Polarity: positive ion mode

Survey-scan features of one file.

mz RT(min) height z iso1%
677.177 0.93 6.9e1 - -
112.051 0.93 6.6e1 - -
332.139 0.93 6.4e1 - -
618.229 0.93 5.5e1 - -
109.030 0.93 4.2e1 - -
187.110 0.93 3.9e1 - -
712.193 0.93 3.7e1 - -
189.038 0.93 2.4e1 - -
738.148 0.94 6.9e1 - -
673.167 0.94 6.2e1 - -
613.155 0.94 6.1e1 - -
337.084 0.94 5.5e1 - -
106.051 0.94 2.2e1 - -
643.167 0.95 8.0e1 - -
381.547 0.95 7.7e1 - -
739.156 0.95 7.5e1 - -
558.085 0.95 3.7e1 - -
525.652 0.95 2.8e1 - -
354.100 0.95 2.8e1 - -
229.158 0.96 4.8e1 - -
776.112 0.96 3.5e1 - -
457.009 0.96 2.1e1 - -
265.017 0.96 7.1e1 - -
247.044 0.96 6.1e1 - -
605.041 0.96 1.8e1 - -
113.025 0.98 2.9e1 - -
143.034 0.98 2.8e1 - -
518.997 0.99 5.5e1 - -
174.890 0.99 2.9e1 - -
125.025 0.99 2.0e1 - -
758.987 1.00 3.4e1 - -
212.842 1.00 2.4e1 - -
652.928 1.00 2.2e1 - -
120.071 1.00 1.7e1 - -
995.028 1.01 2.4e1 - -
1202.250 1.01 2.1e1 - -
116.075 1.02 1.8e1 - -
1239.182 1.03 3.0e1 - -
518.017 1.03 2.5e1 - -
463.064 1.04 3.1e1 - -
783.204 1.04 1.5e1 - -
489.196 1.05 5.4e1 - -
127.038 1.05 4.7e1 - -
797.115 1.05 4.2e1 - -
738.160 1.05 3.4e1 - -
874.080 1.05 2.3e1 - -
707.204 1.05 2.2e1 - -
725.178 1.05 1.9e1 - -
169.007 1.05 1.8e1 - -
972.025 1.05 1.5e1 - -
384.082 1.06 5.6e1 - -
476.158 1.06 4.5e1 - -
293.069 1.06 4.1e1 - -
494.025 1.06 1.9e1 - -
261.045 1.07 4.4e1 - -
396.032 1.07 4.3e1 - -
366.109 1.07 2.5e1 - -
397.038 1.07 2.1e1 - -
105.112 1.07 1.6e1 - -
335.060 1.09 3.6e1 - -
265.009 1.09 3.1e1 - -
433.018 1.11 1.7e1 - -
157.011 1.12 2.5e1 - -
476.164 1.12 1.9e1 - -
305.127 1.12 1.7e1 - -
185.015 1.13 2.1e1 - -
147.075 1.15 4.6e1 - -
495.015 1.15 4.2e1 - -
143.035 1.15 2.1e1 - -
275.996 1.16 3.2e1 - -
247.044 1.17 3.4e1 - -
129.015 1.17 2.0e1 - -
115.042 1.18 1.8e1 - -
134.047 1.19 2.5e1 - -
139.034 1.19 2.2e1 - -
305.138 1.21 1.6e1 - -
544.124 1.22 4.3e1 - -
141.960 1.23 2.4e1 - -
147.077 1.23 4.8e1 - -
396.041 1.23 4.0e1 - -
123.051 1.24 1.8e1 - -
127.038 1.26 2.7e1 - -
123.060 1.26 1.5e1 - -
396.032 1.27 3.9e1 - -
259.965 1.28 1.7e1 - -
275.994 1.29 4.5e1 - -
219.100 1.32 7.5e1 - -
514.114 1.32 5.7e1 - -
143.033 1.32 2.2e1 - -
112.052 1.33 5.1e1 - -
136.061 1.33 4.7e1 - -
460.199 1.33 4.6e1 - -
115.037 1.34 1.9e1 - -
246.151 1.34 1.6e1 - -
124.041 1.34 4.8e1 - -
189.038 1.35 2.9e1 - -
141.959 1.38 3.2e1 - -
113.034 1.38 2.2e1 - -
147.078 1.38 2.0e1 - -
307.044 1.40 3.8e1 - -
128.950 1.40 2.1e1 - -
277.034 1.41 6.9e1 - -
123.056 1.41 2.6e1 - -
130.966 1.42 1.6e1 - -
104.055 1.43 4.6e1 - -
141.963 1.46 3.0e1 - -
115.041 1.47 2.0e1 - -
147.075 1.48 2.5e1 - -
601.067 1.48 2.1e1 1 38
464.984 1.49 3.4e1 - -
443.959 1.49 2.4e1 - -
222.063 1.50 7.2e1 - -
228.047 1.50 6.3e1 - -
405.978 1.50 6.0e1 - -
450.983 1.50 5.1e1 - -
244.994 1.50 4.8e1 - -
431.038 1.50 2.8e1 - -
170.019 1.50 2.0e1 - -
141.017 1.51 7.8e1 - -
405.983 1.51 5.1e1 - -
243.997 1.51 3.4e1 - -
421.024 1.51 3.3e1 - -
148.063 1.51 5.0e1 - -
189.126 1.51 4.3e1 - -
187.108 1.52 3.6e1 - -
426.011 1.52 2.6e1 - -
111.009 1.53 4.7e1 - -
157.015 1.53 4.7e1 - -
589.056 1.53 3.6e1 - -
147.028 1.53 3.0e1 - -
201.955 1.54 2.3e1 - -
175.019 1.54 1.8e1 - -
673.179 1.55 6.4e1 - -
406.149 1.55 4.6e1 - -
589.069 1.55 3.0e1 - -
673.175 1.56 6.7e1 1 24
544.129 1.56 3.6e1 - -
116.069 1.56 1.7e1 - -
338.091 1.56 4.4e1 2 23
175.107 1.56 2.6e1 - -
229.155 1.57 6.4e1 - -
158.966 1.57 2.2e1 - -
141.959 1.58 3.7e1 - -
101.032 1.59 1.5e1 - -
348.075 1.60 4.1e1 - -
143.958 1.61 1.9e1 - -
130.048 1.63 6.1e1 - -
128.951 1.64 2.3e1 - -
127.036 1.64 1.7e1 - -
256.131 1.65 4.1e1 - -
148.066 1.65 2.2e1 - -
113.031 1.66 2.1e1 - -
381.082 1.67 6.8e1 - -
229.159 1.68 2.1e1 - -
170.082 1.68 1.9e1 - -
127.041 1.70 1.7e1 - -
130.967 1.71 2.1e1 - -
128.955 1.74 2.2e1 - -
127.037 1.74 1.6e1 - -
104.106 1.75 2.3e1 - -
130.963 1.78 2.3e1 - -
141.959 1.78 4.7e1 - -
117.936 1.78 1.5e1 - -
514.123 1.81 8.0e1 - -
185.008 1.81 4.9e1 - -
385.084 1.82 3.6e1 - -
331.068 1.82 3.1e1 - -
313.571 1.82 2.5e1 - -
278.570 1.82 2.5e1 - -
673.178 1.82 2.1e1 - -
323.081 1.83 6.0e1 - -
696.072 1.83 5.1e1 - -
556.127 1.83 3.3e1 - -
148.059 1.83 2.4e1 - -
539.129 1.83 1.4e1 - -
308.089 1.84 1.8e1 - -
245.077 1.84 7.2e1 - -
205.037 1.85 2.8e1 - -
343.993 1.85 2.1e1 - -
229.155 1.87 7.6e1 - -
205.118 1.88 4.4e1 - -
524.199 1.88 4.4e1 - -
612.080 1.88 1.6e1 - -
355.079 1.89 6.6e1 - -
290.985 1.89 2.6e1 - -
119.048 1.89 6.2e1 - -
130.053 1.89 4.6e1 - -
275.019 1.89 3.4e1 - -
348.063 1.89 3.2e1 - -
148.053 1.89 2.0e1 - -
243.045 1.89 1.6e1 - -
289.971 1.90 7.3e1 1 28
189.959 1.90 4.2e1 - -
298.566 1.90 1.9e1 - -
170.047 1.91 5.8e1 - -
113.965 1.91 3.6e1 - -
221.098 1.92 2.8e1 - -
142.047 1.92 2.7e1 - -
205.031 1.92 1.9e1 - -
159.029 1.93 2.7e1 - -
130.969 1.93 2.3e1 - -
274.138 1.93 1.4e1 - -
128.954 1.94 2.2e1 - -
133.108 1.96 5.1e1 - -
462.248 1.97 4.7e1 - -
229.154 1.98 6.0e1 - -
260.163 1.98 5.9e1 - -
137.065 1.99 8.0e1 - -
241.156 1.99 7.1e1 - -
121.066 2.00 7.7e1 - -
247.131 2.00 5.4e1 - -
206.108 2.00 1.5e1 - -
702.110 2.02 1.9e1 - -
116.071 2.03 4.8e1 - -
258.150 2.04 3.8e1 - -
288.206 2.04 3.3e1 - -
447.197 2.05 1.8e1 - -
185.005 2.07 1.8e1 - -
130.971 2.10 2.7e1 - -
326.187 2.11 2.0e1 - -
215.140 2.12 2.1e1 - -
201.118 2.13 2.1e1 - -
113.965 2.14 5.1e1 - -
201.125 2.14 2.6e1 - -
251.105 2.15 2.1e1 - -
171.032 2.15 2.1e1 - -
333.179 2.16 2.4e1 - -
203.139 2.16 4.5e1 - -
422.104 2.16 3.1e1 - -
141.960 2.17 5.5e1 - -
158.002 2.17 1.7e1 - -
478.113 2.18 4.5e1 - -
221.095 2.21 3.1e1 - -
158.964 2.22 7.3e1 - -
568.135 2.22 4.6e1 - -
128.954 2.22 4.3e1 - -
130.967 2.23 4.6e1 - -
137.062 2.24 1.6e1 - -
151.099 2.27 3.7e1 - -
335.131 2.28 5.7e1 - -
158.004 2.29 1.7e1 - -
193.096 2.29 1.5e1 - -
434.221 2.30 1.5e1 - -
538.130 2.31 5.7e1 - -
166.083 2.31 2.0e1 - -
130.011 2.31 1.6e1 - -
388.219 2.33 6.1e1 - -
268.110 2.33 3.6e1 - -
128.954 2.33 3.3e1 - -
112.955 2.33 1.5e1 - -
331.196 2.34 3.3e1 - -
158.964 2.36 6.5e1 - -
350.092 2.41 3.2e1 - -
336.053 2.42 5.4e1 - -
130.968 2.42 3.8e1 - -
535.129 2.42 3.8e1 - -
215.136 2.42 3.5e1 - -
305.120 2.43 7.8e1 - -
121.088 2.43 3.1e1 - -
300.171 2.44 2.2e1 - -
179.052 2.44 1.5e1 - -
169.050 2.46 4.2e1 - -
187.064 2.46 3.0e1 - -
281.111 2.47 4.2e1 - -
128.953 2.47 3.7e1 - -
215.142 2.48 4.2e1 - -
288.201 2.49 3.2e1 - -
286.176 2.51 3.3e1 - -
180.090 2.52 2.7e1 - -
335.113 2.55 2.6e1 - -
120.347 2.56 2.7e1 - -
168.088 2.56 1.9e1 - -
188.040 2.58 5.1e1 - -
395.128 2.58 4.0e1 - -
195.124 2.59 3.6e1 - -
374.203 2.59 2.2e1 - -
158.963 2.60 6.8e1 - -
434.167 2.60 4.3e1 - -
311.128 2.61 6.3e1 - -
130.969 2.61 4.8e1 - -
158.005 2.61 2.8e1 - -
375.181 2.61 2.0e1 - -
452.178 2.61 1.7e1 - -
111.021 2.61 1.6e1 - -
478.247 2.61 1.4e1 - -
362.187 2.62 3.3e1 - -
215.143 2.62 2.2e1 - -
614.896 2.63 1.8e1 - -
186.959 2.63 1.7e1 - -
143.113 2.63 1.6e1 - -
200.139 2.64 1.8e1 - -
267.084 2.64 1.6e1 - -
137.025 2.65 2.6e1 - -
404.144 2.66 3.1e1 - -
261.042 2.67 4.8e1 - -
132.107 2.67 2.4e1 - -
282.151 2.69 3.1e1 - -
221.123 2.71 6.0e1 - -
473.156 2.71 1.4e1 - -
233.147 2.71 3.4e1 - -
308.091 2.72 4.9e1 - -
111.016 2.72 1.5e1 - -
404.156 2.73 4.6e1 - -
201.123 2.74 3.9e1 - -
290.173 2.75 3.3e1 - -
360.217 2.75 3.1e1 - -
333.186 2.76 2.1e1 - -
171.030 2.77 2.8e1 - -
295.163 2.77 2.0e1 - -
517.244 2.77 1.9e1 - -
166.090 2.77 1.6e1 - -
516.231 2.78 6.3e1 - -
404.149 2.78 4.4e1 - -
159.029 2.78 4.1e1 - -
158.084 2.79 3.8e1 - -
143.117 2.79 1.6e1 - -
242.152 2.80 4.1e1 - -
308.094 2.80 3.1e1 - -
288.192 2.81 1.7e1 - -
158.006 2.82 2.5e1 - -
158.961 2.83 7.2e1 - -
128.954 2.83 4.0e1 - -
259.043 2.85 7.2e1 - -
159.031 2.85 5.2e1 - -
113.968 2.85 4.7e1 - -
346.192 2.85 3.7e1 - -
248.153 2.85 3.3e1 - -
553.147 2.86 2.3e1 - -
281.105 2.88 5.9e1 - -
816.404 2.88 3.9e1 - -
111.023 2.88 2.2e1 - -
401.211 2.88 2.0e1 - -
347.199 2.89 2.1e1 - -
111.019 2.90 2.0e1 - -
360.209 2.91 4.8e1 - -
179.129 2.92 5.2e1 - -
135.100 2.93 7.1e1 - -
328.194 2.94 3.1e1 - -
213.163 2.95 2.1e1 - -
388.214 2.95 1.7e1 - -
466.083 2.96 7.5e1 - -
158.962 2.96 6.7e1 - -
332.219 2.96 5.3e1 - -
213.158 2.96 2.0e1 - -
318.163 2.97 2.1e1 - -
359.227 2.98 3.8e1 - -
157.999 3.01 2.5e1 - -
105.070 3.02 4.7e1 - -
128.952 3.03 4.7e1 - -
130.968 3.04 4.3e1 - -
303.109 3.04 2.5e1 - -
141.960 3.05 5.0e1 - -
111.021 3.05 2.2e1 - -
450.148 3.10 2.7e1 - -
253.120 3.10 7.9e1 - -
116.070 3.11 2.0e1 - -
398.181 3.11 1.8e1 - -
490.175 3.12 5.0e1 - -
348.175 3.14 3.5e1 - -
280.130 3.14 2.7e1 - -
130.969 3.15 4.3e1 - -
186.957 3.16 3.6e1 - -
171.116 3.16 1.6e1 - -
141.958 3.17 4.6e1 - -
261.148 3.20 2.9e1 - -
223.105 3.20 5.1e1 - -
146.060 3.21 7.0e1 - -
192.061 3.21 2.5e1 - -
159.093 3.21 1.9e1 - -
155.031 3.21 1.5e1 - -
427.067 3.23 5.0e1 - -
801.153 3.23 4.7e1 - -
442.023 3.23 3.8e1 - -
140.046 3.23 3.6e1 - -
304.183 3.23 2.1e1 - -
231.065 3.24 7.4e1 - -
411.084 3.24 5.4e1 - -
127.039 3.24 2.2e1 - -
302.125 3.25 7.6e1 - -
787.186 3.25 6.5e1 - -
530.263 3.27 2.4e1 - -
177.055 3.28 2.3e1 - -
323.194 3.29 3.2e1 - -
374.228 3.31 6.3e1 - -
946.243 3.31 2.2e1 - -
420.133 3.32 2.9e1 - -
773.209 3.32 2.0e1 - -
225.148 3.32 1.5e1 - -
436.142 3.33 2.3e1 - -
447.240 3.36 1.8e1 - -
375.091 3.37 7.7e1 - -
128.956 3.37 3.5e1 - -
177.055 3.38 7.1e1 - -
599.158 3.38 5.1e1 - -
581.147 3.38 4.8e1 - -
916.234 3.38 3.4e1 - -
600.153 3.38 1.9e1 - -
127.037 3.38 1.6e1 - -
141.962 3.39 4.0e1 - -
114.091 3.39 3.4e1 - -
